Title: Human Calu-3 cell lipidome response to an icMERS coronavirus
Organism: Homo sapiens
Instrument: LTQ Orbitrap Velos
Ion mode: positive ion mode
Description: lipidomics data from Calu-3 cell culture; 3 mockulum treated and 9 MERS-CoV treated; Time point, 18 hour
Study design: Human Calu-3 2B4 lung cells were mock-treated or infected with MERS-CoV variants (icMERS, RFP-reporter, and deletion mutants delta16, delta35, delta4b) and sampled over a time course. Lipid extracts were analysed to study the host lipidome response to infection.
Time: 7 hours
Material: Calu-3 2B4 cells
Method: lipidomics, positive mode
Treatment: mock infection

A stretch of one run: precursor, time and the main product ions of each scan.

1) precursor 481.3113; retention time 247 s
Dominant, over 40%:
473.015
Intermediate, 10 to 40%:
387.272, 405.262, 463.223, 464.287
Minor, up to 10%:
123.003, 157.069, 353.285, 369.292, 421.261, 423.316, 455.024, 464.892

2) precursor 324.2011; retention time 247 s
Dominant, over 40%:
128.953, 140.143, 267.120
Intermediate, 10 to 40%:
184.892, 190.776, 212.060, 215.858, 230.833, 307.188

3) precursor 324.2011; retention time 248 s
Dominant, over 40%:
306.188, 307.116
Intermediate, 10 to 40%:
140.089, 183.092, 193.031, 211.046, 222.995, 239.254, 251.056, 264.062, 265.192, 266.189, 267.145, 279.209, 289.162
Minor, up to 10%:
95.016, 113.047, 123.087, 137.034, 150.079, 181.056, 210.053, 237.191, 240.062, 245.249, 247.209, 248.209, 253.201, 262.167, 278.129, 281.108, 288.274, 290.279, 292.208, 295.171, 302.740

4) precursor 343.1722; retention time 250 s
Dominant, over 40%:
211.098, 255.145
Intermediate, 10 to 40%:
123.058, 181.111, 183.163, 195.153, 197.031, 269.151, 283.158, 296.200, 325.367
Minor, up to 10%:
137.045, 137.990, 139.138, 177.121, 179.229, 211.849, 237.225, 243.193, 251.162, 256.199, 271.126, 280.237, 285.237, 295.184, 313.283, 326.382

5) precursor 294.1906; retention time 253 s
Dominant, over 40%:
236.112, 276.226, 277.218
Intermediate, 10 to 40%:
101.036, 121.099, 123.046, 231.092, 237.161, 259.189
Minor, up to 10%:
96.954, 98.982, 131.042, 135.081, 139.064, 140.153, 141.000, 144.107, 152.074, 161.138, 170.157, 179.185, 181.154, 182.150, 184.106, 194.083, 202.078, 221.280, 233.194, 234.230, 241.167, 249.267, 250.167, 252.189

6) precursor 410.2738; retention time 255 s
Dominant, over 40%:
123.062, 141.099, 313.240, 347.173, 353.248, 392.293
Intermediate, 10 to 40%:
95.130, 97.067, 112.999, 115.118, 131.132, 135.058, 137.063, 139.025, 155.163, 165.131, 177.142, 181.110, 216.112, 221.212, 245.168, 263.211, 278.223, 279.220, 289.331, 295.253, 309.335, 325.114, 329.358, 336.337, 350.152, 351.299, 352.302, 365.323, 393.301, 394.339

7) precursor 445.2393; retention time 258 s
Dominant, over 40%:
195.021, 253.111, 313.143, 371.207
Intermediate, 10 to 40%:
181.004, 237.119, 239.085, 255.165, 311.179, 385.319, 429.243
Minor, up to 10%:
123.018, 136.954, 138.963, 140.052, 179.008, 183.047, 197.091, 235.186, 249.124, 267.215, 295.132, 297.173, 299.198, 309.174, 327.288, 340.993, 353.285, 355.254, 387.197, 410.246, 413.392, 427.445

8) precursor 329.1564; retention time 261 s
Dominant, over 40%:
197.043, 255.081
Intermediate, 10 to 40%:
122.948, 136.941, 181.006, 182.960, 195.037, 269.141
Minor, up to 10%:
95.039, 124.930, 137.953, 138.954, 152.080, 164.953, 211.142, 237.121, 239.119, 251.064, 253.031, 311.272

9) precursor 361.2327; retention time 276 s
Dominant, over 40%:
343.153
Intermediate, 10 to 40%:
98.032, 123.016, 229.148, 257.008, 263.063, 268.999, 287.173, 298.011, 298.785, 316.212, 317.192, 326.242, 329.274, 331.231, 344.172
Minor, up to 10%:
121.126, 136.975, 139.042, 140.047, 153.068, 161.097, 198.175, 202.211, 212.087, 223.027, 227.274, 271.159, 273.110, 277.043, 289.838, 300.948, 325.201, 336.875, 346.075, 352.305

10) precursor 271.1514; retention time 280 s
Dominant, over 40%:
271.152
Intermediate, 10 to 40%:
197.115
Minor, up to 10%:
102.091, 123.042, 130.086, 138.065, 139.073, 155.068, 163.108, 170.045, 181.083, 183.063, 199.133, 211.132, 215.047, 239.103, 253.228

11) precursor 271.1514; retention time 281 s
Dominant, over 40%:
138.974, 197.054, 253.101
Intermediate, 10 to 40%:
123.144, 138.064, 181.086, 183.118, 199.149, 211.218, 225.174, 235.215, 239.119, 254.245
Minor, up to 10%:
93.126, 95.107, 113.021, 115.149, 125.056, 131.095, 136.990, 140.069, 141.057, 154.106, 155.105, 156.099, 161.141, 163.112, 170.076, 187.185, 195.156, 213.161, 214.218, 215.118, 224.197, 227.095, 243.054

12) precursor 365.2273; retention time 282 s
Dominant, over 40%:
307.295, 347.313
Intermediate, 10 to 40%:
174.177, 179.077, 265.167, 277.276, 292.184, 293.078, 305.319, 319.352, 320.235, 329.303, 348.300
Minor, up to 10%:
115.003, 123.127, 151.070, 153.193, 163.099, 171.122, 193.174, 215.172, 219.144, 220.252, 221.085, 227.224, 249.201, 252.214, 259.085, 263.130, 269.286, 291.246, 301.323, 306.312, 308.184, 321.046, 330.157

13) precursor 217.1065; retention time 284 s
Dominant, over 40%:
155.023, 173.049, 199.077, 200.086
Intermediate, 10 to 40%:
161.126, 175.916
Minor, up to 10%:
87.099, 92.902, 111.055, 129.076, 142.135, 157.123, 175.062, 182.072, 189.194

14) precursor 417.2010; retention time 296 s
Dominant, over 40%:
255.239, 329.187, 359.158, 399.353
Intermediate, 10 to 40%:
123.070, 195.077, 197.118, 207.054, 211.157, 251.112, 271.216, 297.213, 313.156, 343.284, 354.306, 357.185, 372.165, 373.056, 381.743, 382.366, 385.171, 396.126, 400.286, 409.012
Minor, up to 10%:
159.145, 218.989, 285.172, 286.117, 296.175, 303.010, 315.100, 332.880, 358.115, 374.019, 391.040, 409.822

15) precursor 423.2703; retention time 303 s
Dominant, over 40%:
347.247, 365.255
Intermediate, 10 to 40%:
213.089, 215.056, 329.238, 363.318, 405.377
Minor, up to 10%:
121.024, 123.096, 152.984, 157.140, 193.116, 240.216, 251.254, 253.157, 265.048, 277.128, 291.215, 292.127, 293.202, 295.285, 309.110, 335.306, 338.003, 339.114, 345.211, 345.966, 349.264, 361.253, 362.659, 377.187, 379.246, 387.181, 388.279, 406.266, 415.050

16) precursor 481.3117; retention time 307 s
Dominant, over 40%:
405.251, 423.269
Intermediate, 10 to 40%:
157.013, 215.040, 369.175, 387.188, 404.433, 421.221, 463.218
Minor, up to 10%:
121.053, 122.993, 134.970, 137.111, 139.057, 155.034, 177.113, 179.088, 181.081, 195.087, 199.137, 237.145, 273.039, 309.197, 323.094, 335.182, 351.220, 353.225, 371.257, 393.234, 407.218, 424.137, 435.292, 437.176, 445.268, 464.323, 472.353

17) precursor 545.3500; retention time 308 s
Dominant, over 40%:
295.241, 311.070, 353.332, 411.260, 413.330, 425.202, 471.383, 485.304, 500.430, 510.187, 527.229, 528.295, 536.465
Intermediate, 10 to 40%:
179.181, 237.179, 253.182, 297.141, 325.213, 330.176, 339.066, 371.201, 427.001, 428.844, 429.453, 431.467, 444.963, 459.898, 463.767, 469.263, 486.701, 487.471, 498.681, 501.256, 513.435, 516.034, 537.151

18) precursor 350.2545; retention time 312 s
Dominant, over 40%:
292.214
Intermediate, 10 to 40%:
220.108, 289.999, 322.313, 331.661, 332.385, 333.309
Minor, up to 10%:
138.000, 157.120, 166.046, 183.045, 189.125, 195.009, 196.141, 208.175, 210.167, 214.216, 221.261, 223.933, 226.250, 234.264, 248.106, 249.230, 252.274, 256.225, 262.241, 263.046, 266.172, 287.342, 293.170, 304.344, 305.309, 307.321, 328.842, 335.255, 340.183

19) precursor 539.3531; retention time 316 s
Dominant, over 40%:
215.136, 445.318, 463.258, 481.316
Intermediate, 10 to 40%:
123.063, 181.082, 521.361, 522.262
Minor, up to 10%:
135.024, 137.060, 139.007, 140.990, 156.960, 173.133, 179.180, 195.079, 197.114, 237.104, 253.211, 255.235, 273.153, 295.160, 331.293, 407.462, 409.025, 411.319, 427.304, 429.458, 444.057, 479.104, 479.958, 493.214, 506.361, 528.456, 530.805, 531.489

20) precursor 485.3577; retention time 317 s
Dominant, over 40%:
302.165
Intermediate, 10 to 40%:
102.001, 184.137, 303.201, 424.354, 425.266
Minor, up to 10%:
123.064, 195.102, 253.096, 293.185, 313.225, 351.226, 353.181, 367.259, 385.293, 407.295, 411.284, 467.231, 468.135

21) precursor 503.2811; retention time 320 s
Dominant, over 40%:
253.141, 311.190, 371.256, 429.317, 443.334
Intermediate, 10 to 40%:
181.059, 195.060, 239.133, 255.223, 297.203, 313.271, 369.255, 383.286, 485.443
Minor, up to 10%:
137.070, 139.072, 179.099, 197.139, 209.153, 235.219, 293.257, 299.124, 325.306, 345.261, 355.276, 365.329, 367.351, 385.343, 413.336, 415.309, 425.422, 444.042, 445.465, 471.374, 486.685, 495.424

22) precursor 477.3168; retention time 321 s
Dominant, over 40%:
383.288, 401.213, 419.291, 459.294, 460.356
Intermediate, 10 to 40%:
136.992, 211.187, 229.181, 251.177, 271.311, 287.113, 309.111, 349.071, 365.329, 367.323, 378.364, 417.209, 417.979, 433.494, 441.469
Minor, up to 10%:
123.116, 156.973, 171.217, 177.231, 197.145, 207.184, 225.171, 237.111, 337.159, 345.222, 349.779, 403.306, 414.321, 415.182, 445.529, 468.548

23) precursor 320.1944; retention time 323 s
Dominant, over 40%:
302.198, 303.170
Intermediate, 10 to 40%:
99.015, 227.155, 237.097, 245.152, 246.241, 264.066, 285.169
Minor, up to 10%:
95.116, 97.081, 113.041, 115.052, 123.079, 125.033, 127.058, 140.945, 143.180, 153.051, 157.112, 164.112, 167.047, 185.089, 195.133, 207.228, 209.160, 235.073, 236.260, 253.095, 262.204, 263.065, 267.159, 275.208, 279.083, 284.299, 301.335

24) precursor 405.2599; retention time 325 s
Dominant, over 40%:
304.218, 360.200, 387.255
Intermediate, 10 to 40%:
253.159, 342.206, 345.097, 347.145, 359.278, 388.182
Minor, up to 10%:
155.144, 165.180, 167.003, 169.124, 215.237, 224.057, 251.096, 254.050, 261.143, 265.002, 267.086, 291.159, 292.291, 303.377, 306.270, 322.341, 325.273, 327.300, 329.271, 349.272, 357.366, 361.282, 362.298, 369.126, 370.386, 377.297, 396.691

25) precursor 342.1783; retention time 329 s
Dominant, over 40%:
324.268, 325.301
Intermediate, 10 to 40%:
91.075, 92.082, 106.010, 143.080, 167.121, 195.191, 199.046, 234.156, 235.195, 236.116, 238.117, 244.120, 254.185, 258.082, 260.141, 282.987, 300.243, 306.300, 310.286, 313.240, 326.180, 327.178
Minor, up to 10%:
106.997, 109.138, 111.088, 123.069, 165.096, 202.208, 212.183, 214.131, 225.086, 229.830, 250.179, 293.312

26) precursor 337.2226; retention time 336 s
Dominant, over 40%:
292.204
Intermediate, 10 to 40%:
319.227, 320.258
Minor, up to 10%:
123.056, 181.171, 277.270, 279.164, 293.058, 301.368

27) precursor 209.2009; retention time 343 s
Dominant, over 40%:
191.095
Intermediate, 10 to 40%:
123.030, 149.045, 151.089, 163.188
Minor, up to 10%:
87.079, 109.111, 113.070, 121.099, 125.081, 133.077, 135.087, 137.111, 153.147, 165.118, 167.159, 173.166, 177.160, 181.074, 192.065

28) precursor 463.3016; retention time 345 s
Dominant, over 40%:
171.163, 405.333, 445.290
Intermediate, 10 to 40%:
172.081, 297.304, 323.187, 364.323, 369.257, 387.065, 403.088, 418.497, 428.317, 446.293, 454.161
Minor, up to 10%:
157.067, 197.248, 219.198, 248.183, 255.216, 271.240, 273.153, 285.142, 292.264, 319.305, 336.289, 347.212, 348.340, 361.243, 365.385, 378.351, 402.025, 417.356, 421.121, 427.256, 431.499, 455.063

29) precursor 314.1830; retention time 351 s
Dominant, over 40%:
296.242, 297.320
Intermediate, 10 to 40%:
197.210, 198.117, 254.252, 278.122, 279.213
Minor, up to 10%:
95.041, 123.096, 127.953, 137.071, 140.126, 166.169, 167.088, 170.115, 178.131, 182.077, 184.132, 186.148, 212.166, 213.220, 215.926, 225.163, 226.190, 229.965, 239.251, 240.200, 255.206, 256.225, 258.166, 261.327, 269.204, 272.233, 273.104, 282.200, 283.181

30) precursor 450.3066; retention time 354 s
Dominant, over 40%:
392.306
Intermediate, 10 to 40%:
374.329, 391.471, 393.158, 394.270, 432.323, 433.195
Minor, up to 10%:
180.786, 204.091, 252.202, 262.189, 268.235, 292.238, 293.208, 296.871, 335.175, 355.703, 356.361, 363.063, 373.224, 387.356, 389.917, 395.193, 404.309, 408.672, 418.487, 420.372, 433.882, 442.169

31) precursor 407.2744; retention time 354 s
Dominant, over 40%:
116.108, 304.166, 304.202, 305.169, 323.180, 344.199, 349.198, 389.229
Intermediate, 10 to 40%:
99.014, 127.052, 142.960, 156.810, 185.829, 220.107, 221.112, 239.112, 281.233, 292.198, 320.196, 322.172, 347.174, 372.228, 372.748

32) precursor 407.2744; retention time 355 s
Dominant, over 40%:
305.169, 389.256, 390.268
Intermediate, 10 to 40%:
304.207, 320.164, 347.108, 348.420, 349.320, 362.224, 372.259
Minor, up to 10%:
138.079, 182.999, 201.133, 219.198, 235.172, 251.099, 269.177, 274.964, 289.185, 293.170, 307.214, 309.325, 311.302, 319.196, 323.275, 331.304, 333.284, 334.350, 335.290, 344.263, 345.363, 351.314, 361.351, 365.142, 375.279, 384.119

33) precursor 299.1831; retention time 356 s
Dominant, over 40%:
167.049, 225.052, 281.094
Intermediate, 10 to 40%:
138.009, 181.054, 183.031, 198.003, 227.088, 239.097, 253.201, 263.114, 267.181, 282.173
Minor, up to 10%:
123.023, 137.055, 140.978, 155.027, 165.147, 193.128, 197.068, 199.127, 205.073, 209.086, 217.038, 223.165, 228.182, 235.146, 237.223, 241.168, 243.103, 245.103, 252.206, 255.133, 257.243, 258.119, 271.133

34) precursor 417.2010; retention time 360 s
Dominant, over 40%:
399.201
Intermediate, 10 to 40%:
210.973, 223.218, 225.149, 283.227, 341.351, 357.377, 359.362, 372.280, 373.161, 374.279, 382.325, 400.298, 408.702
Minor, up to 10%:
135.051, 177.180, 179.053, 180.900, 197.079, 227.187, 229.218, 256.262, 261.220, 269.189, 284.265, 285.207, 296.303, 313.390, 317.202, 318.314, 328.980, 332.384, 342.763, 364.794, 371.355, 385.459

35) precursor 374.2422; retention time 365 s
Dominant, over 40%:
319.094
Intermediate, 10 to 40%:
291.123, 356.212, 357.232
Minor, up to 10%:
207.144, 262.893, 289.205, 290.242, 292.221, 300.158, 311.296, 315.283, 318.014, 329.245, 339.085

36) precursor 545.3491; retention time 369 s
Dominant, over 40%:
295.045, 353.244, 425.305, 429.261, 471.360, 485.279, 527.114
Intermediate, 10 to 40%:
182.157, 195.085, 197.063, 237.078, 253.188, 255.166, 279.275, 293.145, 311.196, 313.221, 339.128, 355.287, 367.357, 369.329, 383.217, 385.199, 407.332, 411.425, 413.296, 415.349, 427.358, 451.220, 453.362, 467.408, 487.330, 501.227, 504.911, 513.482, 528.055

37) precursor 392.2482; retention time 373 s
Dominant, over 40%:
292.202
Intermediate, 10 to 40%:
307.213, 308.216, 374.264
Minor, up to 10%:
113.060, 289.202, 290.206, 373.260

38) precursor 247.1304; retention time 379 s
Dominant, over 40%:
219.087, 229.116
Intermediate, 10 to 40%:
124.963, 134.974, 149.064, 189.094, 201.133, 205.138
Minor, up to 10%:
81.102, 96.932, 109.073, 121.030, 123.045, 137.114, 151.164, 155.099, 163.166, 165.188, 173.096, 175.164, 177.173, 187.098, 191.126, 203.188, 211.176, 217.183, 230.224

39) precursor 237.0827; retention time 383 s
Dominant, over 40%:
195.018, 219.151
Intermediate, 10 to 40%:
115.020
Minor, up to 10%:
163.157, 177.092, 179.107, 191.142

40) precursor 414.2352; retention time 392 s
Dominant, over 40%:
396.366, 397.247
Intermediate, 10 to 40%:
237.104, 283.218, 296.213, 301.017, 328.258, 330.157, 333.008, 340.298, 351.269, 353.383, 354.296, 355.252, 356.408, 358.259, 371.134, 384.321, 385.257, 399.162
Minor, up to 10%:
175.076, 181.093, 195.142, 219.071, 292.712, 295.297, 297.244, 311.251, 337.253, 341.267, 357.207, 395.317, 406.095
